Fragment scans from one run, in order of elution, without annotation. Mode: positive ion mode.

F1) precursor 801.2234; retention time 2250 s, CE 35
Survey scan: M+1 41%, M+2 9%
271.0896  100

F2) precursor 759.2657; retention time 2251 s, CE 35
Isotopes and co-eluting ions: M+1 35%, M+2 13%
288.1396  36, 409.0361  26, 495.1597  26, 507.0472  37, 528.2949  21, 584.3174  18, 589.0415  34, 597.4144  27, 625.4553  100, 626.1780  36, 669.3578  17, 684.6034  30, 695.3162  46, 700.4926  78, 712.1396  55, 724.2059  21, 741.8294  55, 742.5265  30

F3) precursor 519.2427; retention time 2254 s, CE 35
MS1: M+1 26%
235.0445  33, 246.8965  10, 249.1005  24, 271.1549  10, 296.3026  8, 307.0330  49, 337.1577  10, 343.0671  8, 357.3173  18, 367.0544  10, 387.3394  10, 397.2217  10, 421.3152  7, 473.5311  16, 475.5004  10, 483.2427  41, 487.9602  9, 501.2967  100

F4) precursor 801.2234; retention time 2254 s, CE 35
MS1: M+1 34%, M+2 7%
271.0894  100

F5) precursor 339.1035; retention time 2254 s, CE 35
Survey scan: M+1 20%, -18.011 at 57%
249.0972  4, 257.1595  3, 275.1356  6, 303.1812  6, 321.1315  100

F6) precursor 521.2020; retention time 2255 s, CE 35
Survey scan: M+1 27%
161.0874  48, 248.9247  16, 255.2518  22, 273.1148  26, 289.2499  19, 291.1123  25, 311.1668  39, 323.2220  29, 341.1294  32, 345.2709  68, 358.6675  24, 435.2751  25, 454.8514  27, 467.1370  21, 477.3253  53, 501.1057  27, 502.3376  59, 503.2448  100

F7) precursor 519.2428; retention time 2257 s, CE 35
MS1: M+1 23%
235.1460  18, 247.0335  19, 249.0776  11, 271.1742  26, 306.8546  78, 321.3196  8, 339.1829  13, 355.2122  13, 357.2422  27, 371.2311  13, 387.0723  24, 399.2958  10, 474.8179  11, 475.4428  14, 483.1696  38, 500.5786  16, 501.2986  100, 510.0740  11

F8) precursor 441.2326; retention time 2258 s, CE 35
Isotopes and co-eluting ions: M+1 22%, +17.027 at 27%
129.1535  6, 146.9755  22, 240.1149  6, 263.2859  6, 275.2061  11, 279.0750  20, 295.1744  6, 309.3262  21, 319.0828  18, 321.2072  9, 361.1815  6, 375.1263  11, 395.1408  11, 405.4259  9, 413.2674  9, 422.2110  24, 423.2217  100, 432.2578  15

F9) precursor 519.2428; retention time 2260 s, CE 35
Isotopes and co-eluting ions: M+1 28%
207.0755  13, 235.1592  7, 246.9500  8, 271.1833  23, 307.0948  44, 339.1443  6, 357.2646  12, 369.3518  5, 387.0948  13, 428.7629  6, 431.4146  7, 433.3035  7, 473.1564  6, 474.2378  6, 475.3149  6, 483.1340  15, 500.4627  10, 501.3276  100

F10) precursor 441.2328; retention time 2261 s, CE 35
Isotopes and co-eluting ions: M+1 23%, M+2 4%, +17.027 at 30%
129.0458  13, 146.9893  26, 279.0476  24, 295.1107  11, 308.2598  13, 309.0968  38, 319.2009  22, 321.1680  7, 368.0818  6, 375.4303  10, 376.2037  5, 381.1602  6, 387.4401  5, 405.3789  5, 422.2625  27, 423.3157  100, 425.1420  5, 432.0623  11

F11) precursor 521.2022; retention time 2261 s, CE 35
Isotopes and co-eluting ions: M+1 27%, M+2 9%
255.0943  16, 273.1084  44, 309.1311  20, 311.1744  34, 323.1362  27, 341.1028  57, 345.3264  58, 359.0195  28, 372.9990  13, 388.7371  15, 417.2780  43, 460.3301  15, 477.2872  79, 485.2589  19, 491.1718  16, 502.2909  17, 503.3574  100, 512.2581  30

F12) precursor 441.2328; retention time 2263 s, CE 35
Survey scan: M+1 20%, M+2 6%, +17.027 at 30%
128.9887  23, 146.8587  94, 174.8483  8, 240.2201  18, 261.0260  9, 279.1138  29, 295.1657  10, 309.1436  97, 319.1651  38, 321.2354  15, 333.1903  8, 368.1435  9, 375.7962  9, 387.4743  8, 405.0984  11, 423.2621  100, 426.0995  9, 431.9143  16

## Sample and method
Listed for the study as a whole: Petroselinum crispum, blank sample
Acquired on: LTQ-FT (Thermo Fisher Scientific)
This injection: organism: Petroselinum crispum; cultivar: Paramount; tissue: shoot; treatment: cultivation shelf grown, 15N labeled
Project: LC-MS analysis of parsley
